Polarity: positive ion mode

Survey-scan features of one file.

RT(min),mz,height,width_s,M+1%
18.23,115.971,3.6e1,6,-
18.23,112.961,3.3e1,10,-
18.23,276.905,2.2e1,3,-
18.23,115.222,2.0e0,4,-
18.24,318.806,1.6e1,4,-
18.24,131.970,1.1e1,5,-
18.24,101.973,8.1e0,4,-
18.24,336.890,6.1e0,3,-
18.24,108.965,5.1e0,6,-
18.24,415.746,5.1e0,6,-
18.24,135.933,5.1e0,5,-
18.26,303.886,2.0e1,4,-
18.26,149.955,1.3e1,5,-
18.26,100.926,4.1e0,5,-
18.27,135.951,9.1e0,3,-
18.27,255.868,7.1e0,5,-
18.27,130.011,4.1e0,8,-
18.27,310.854,8.1e0,5,-
18.27,291.877,8.1e0,6,-
18.27,122.963,2.0e0,4,-
18.28,126.965,1.1e1,4,-
18.28,171.999,1.0e1,5,-
18.29,100.507,1.2e1,7,-
18.29,125.970,7.1e0,3,-
18.30,217.857,8.9e0,3,-
18.30,338.843,8.8e0,6,-
18.30,131.932,6.1e0,7,-
18.30,105.974,4.1e0,5,-
18.30,109.956,3.0e0,5,-
18.30,373.799,2.0e0,5,-
18.31,193.924,1.7e1,5,-
18.32,275.890,1.3e1,4,-
18.32,234.940,5.1e0,3,-
18.32,197.923,2.0e0,6,-
18.33,218.864,4.1e0,5,-
18.34,117.937,2.7e1,3,-
18.34,107.954,7.1e0,3,-
18.35,111.026,1.7e1,4,-
18.35,112.967,1.3e1,4,-
18.35,239.906,4.1e0,5,-
18.37,303.897,1.4e1,6,-
18.37,163.944,8.1e0,5,-
18.37,139.024,3.0e0,5,-
18.38,138.992,4.1e0,4,-
18.38,171.147,2.0e0,4,-
18.38,287.897,2.8e1,4,-
18.38,114.969,2.5e1,6,-
18.39,236.965,5.1e0,3,-
18.40,363.795,1.5e1,4,-
18.40,234.957,9.3e0,2,-
18.41,402.762,3.0e0,2,-
18.42,126.975,6.1e0,4,-
18.42,155.981,5.1e0,2,-
18.43,102.013,8.7e0,3,-
18.43,115.966,1.3e1,4,-
18.44,408.796,1.8e1,6,-
18.44,158.008,8.5e0,4,-
18.44,101.967,6.1e0,4,-
18.44,129.967,4.1e0,5,-
18.44,279.164,2.0e0,4,-
18.45,159.972,3.6e1,10,-
18.45,287.890,2.3e1,5,-
18.45,464.708,2.0e0,4,-
18.46,112.963,1.6e1,7,-
18.46,310.848,7.3e0,5,-
18.47,111.020,1.2e1,6,-
18.47,102.091,5.1e0,5,-
18.48,186.956,3.6e1,5,-
18.48,287.898,1.6e1,5,-
18.48,488.739,3.0e0,5,-
18.48,171.147,3.0e0,4,-
18.49,151.964,3.0e0,4,-
18.49,117.940,2.4e1,12,-
18.49,303.879,1.1e1,4,-
18.49,147.950,4.1e0,4,-
18.50,236.945,1.2e1,6,-
18.50,410.806,5.1e0,4,-
18.50,155.975,4.1e0,2,-
18.51,182.986,3.4e1,7,-
18.51,238.373,4.1e0,3,-
18.52,141.006,9.1e0,3,-
18.52,414.735,6.1e0,4,-
18.53,153.958,5.1e0,6,-
18.53,141.701,3.7e0,5,-
18.54,193.928,1.0e1,5,-
18.55,100.931,1.4e1,8,-
18.55,106.990,2.0e0,8,-
18.56,159.970,2.7e1,14,-
18.56,135.950,1.9e1,4,-
18.56,241.889,1.5e1,6,-
18.56,115.973,1.4e1,6,-
18.56,318.811,5.1e0,4,-
18.57,142.966,3.4e1,5,-
18.58,110.978,5.7e0,2,-
18.60,144.975,7.1e0,3,-
18.60,156.970,7.1e0,6,-
18.60,146.944,1.7e1,5,-
18.60,140.953,6.1e0,3,-
18.60,338.844,6.1e0,4,-
18.61,186.963,3.6e1,10,-
18.61,142.963,3.4e1,6,-
18.62,118.945,3.4e1,13,-
18.62,139.020,5.1e0,7,-
18.65,420.796,2.0e0,4,-
18.65,114.974,2.0e1,11,-
18.65,101.963,4.1e0,5,-
18.65,102.012,3.0e0,4,-
18.66,100.512,4.1e0,4,-
18.66,391.281,3.0e0,2,-
18.67,107.951,1.0e1,5,-
18.67,105.971,2.0e0,5,-
18.68,512.838,1.0e1,7,30
18.68,182.956,7.1e0,4,-
18.69,184.989,8.2e0,6,-
18.70,129.039,4.1e0,3,-
18.71,142.964,3.2e1,6,-
18.71,145.956,1.6e1,3,-
18.71,145.931,2.7e1,3,-
18.73,111.976,1.2e1,7,-
18.73,147.945,4.1e0,5,-
18.73,187.966,4.1e0,3,-
18.74,100.934,1.6e1,4,-
18.74,408.792,1.3e1,3,-
18.74,304.890,6.1e0,5,-
18.75,159.966,1.6e1,7,-
18.76,258.889,2.6e1,6,-
18.76,111.025,4.1e0,5,-
18.76,119.049,2.0e0,4,-
18.77,408.781,1.5e1,4,-
18.77,112.961,1.1e1,3,-
18.78,157.038,4.1e0,3,-
18.79,115.947,3.2e0,6,-
18.80,135.948,2.3e1,13,-
18.81,117.938,3.0e1,18,-
18.81,142.967,2.4e1,11,-
18.81,141.006,5.7e0,4,-
18.82,139.968,2.3e1,4,-
18.82,158.001,8.1e0,5,-
18.82,149.026,7.1e0,5,-
18.83,111.974,1.1e1,2,-
18.85,143.964,3.3e1,15,-
18.85,146.940,1.7e1,13,-
18.86,114.971,1.5e1,5,-
18.86,275.890,6.1e0,3,-
18.86,102.016,4.1e0,3,-
18.87,111.030,5.1e0,3,-
18.87,223.062,4.1e0,6,-
18.87,186.956,2.1e1,4,-
18.87,105.963,4.1e0,6,-
18.88,258.891,2.1e1,3,-
18.88,163.941,1.8e1,4,-
18.88,179.067,5.1e0,5,-
18.89,408.788,1.0e1,5,-
18.89,128.036,3.0e0,5,-
18.91,262.864,1.0e1,4,-
18.92,140.958,6.2e0,7,-
18.92,158.011,3.0e0,6,-
18.93,145.937,3.4e1,5,-
18.93,149.953,6.1e0,5,-
18.93,101.973,7.1e0,4,-
18.94,186.961,3.6e1,4,-
18.94,236.959,7.1e0,2,-
18.96,258.894,2.9e1,6,-
18.96,106.993,5.1e0,3,-
18.98,363.801,6.1e0,3,-
18.98,149.023,4.1e0,4,-
18.98,130.968,3.3e1,8,-
18.98,101.934,3.0e0,3,-
19.01,146.946,1.1e1,3,-
19.01,126.974,7.1e0,4,-
19.03,139.967,1.4e1,4,-
19.03,246.872,1.4e1,5,-
19.04,156.971,7.1e0,5,-
19.04,154.975,8.8e0,3,-
19.05,191.931,2.0e0,7,-
19.06,145.932,3.5e1,6,-
19.06,146.941,1.6e1,7,-
19.06,246.866,1.3e1,5,-
19.07,117.935,2.8e1,9,-
19.07,186.961,2.6e1,7,-
19.07,142.961,2.0e1,9,-
19.07,258.890,1.5e1,5,-
19.08,111.029,4.1e0,6,-
19.09,163.947,1.9e1,3,-
19.09,117.937,2.8e1,14,-
19.09,143.962,2.4e1,8,-
19.09,408.791,7.1e0,3,-
19.09,108.965,3.0e0,4,-
19.11,217.852,5.1e0,7,-
19.13,146.944,1.9e1,5,-
19.14,163.943,1.7e1,9,-
19.14,111.034,4.1e0,5,-
19.14,185.007,3.0e0,3,-
19.15,138.983,2.0e0,5,-
19.17,135.949,3.4e1,3,-
19.17,111.974,4.1e0,4,-
19.18,102.017,3.0e0,5,-
19.18,126.964,2.0e0,4,-
19.20,139.967,1.6e1,8,-
19.20,102.091,5.1e0,3,-
